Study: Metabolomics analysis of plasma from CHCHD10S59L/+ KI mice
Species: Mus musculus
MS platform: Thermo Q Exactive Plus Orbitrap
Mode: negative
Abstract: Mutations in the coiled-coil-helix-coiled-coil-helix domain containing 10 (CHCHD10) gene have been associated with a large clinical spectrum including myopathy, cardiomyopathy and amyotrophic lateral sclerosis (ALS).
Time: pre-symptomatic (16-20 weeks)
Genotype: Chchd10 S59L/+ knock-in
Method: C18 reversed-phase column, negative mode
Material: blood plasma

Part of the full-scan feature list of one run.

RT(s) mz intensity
827 341.270 2.4e5
827 401.143 2.1e5
827 285.244 8.7e5
827 377.143 3.1e5
827 549.403 1.8e5
827 325.149 1.7e5
828 353.232 2.0e5
828 489.308 1.8e5
828 345.205 3.0e5
828 419.302 1.0e6
828 335.260 3.3e5
828 100.932 2.6e5
828 437.328 1.6e5
829 277.218 7.0e5
829 624.306 2.0e5
829 666.400 2.0e5
829 509.396 2.2e5
829 652.294 5.7e5
829 636.341 4.8e5
829 706.266 1.9e5
829 506.326 8.9e5
829 696.306 5.6e5
829 557.322 2.2e5
830 312.255 3.7e5
830 770.311 7.7e5
830 569.356 5.6e5
830 676.384 1.6e5
831 556.319 6.7e5
831 558.315 2.2e5
831 749.284 1.8e5
831 767.244 1.1e6
831 638.278 5.6e5
831 838.298 3.2e5
831 507.329 2.7e5
831 653.297 2.4e5
831 832.281 2.2e5
831 671.269 2.1e5
831 697.310 1.7e5
832 102.956 2.9e5
832 704.329 1.8e5
832 764.293 3.6e5
832 421.297 2.4e5
832 171.102 1.9e5
832 650.405 4.8e5
833 565.384 5.8e5
833 487.368 2.5e5
834 326.271 3.6e5
834 100.932 2.0e5
835 157.086 1.7e5
835 529.282 1.0e6
835 587.139 1.7e5
835 382.146 3.4e5
835 519.151 1.9e5
835 321.205 5.4e5
835 75.007 2.7e5
835 440.152 2.0e5
836 383.176 3.2e5
836 451.164 2.2e5
836 297.244 6.6e5
836 389.193 2.6e5
836 457.181 2.2e5
836 682.432 6.0e5
836 449.328 5.1e5
837 680.416 1.6e5
837 524.337 1.6e5
838 712.443 3.6e5
838 100.932 5.9e5
838 118.932 2.5e5
838 370.146 2.4e5
838 306.920 1.9e5
838 168.989 1.8e5
839 401.143 2.1e5
839 376.217 2.0e5
839 385.940 1.9e5
839 582.882 7.9e5
839 226.966 6.6e5
839 145.923 4.7e5
839 508.877 3.5e5
839 294.954 3.4e5
839 327.164 2.9e5
839 279.128 2.7e5
839 317.952 2.3e5
839 339.149 2.1e5
839 313.165 2.1e5
839 351.149 2.0e5
839 323.190 2.0e5
839 87.007 1.8e5
839 421.227 1.6e5
839 301.218 9.0e5
839 391.289 8.7e5
839 375.276 7.0e5
839 417.341 3.4e5
839 365.247 3.1e5
839 309.205 2.2e5
839 433.336 2.1e5
839 429.196 1.8e5
839 221.947 4.6e5
839 380.191 4.2e5
839 512.416 2.3e5
839 407.284 2.3e5
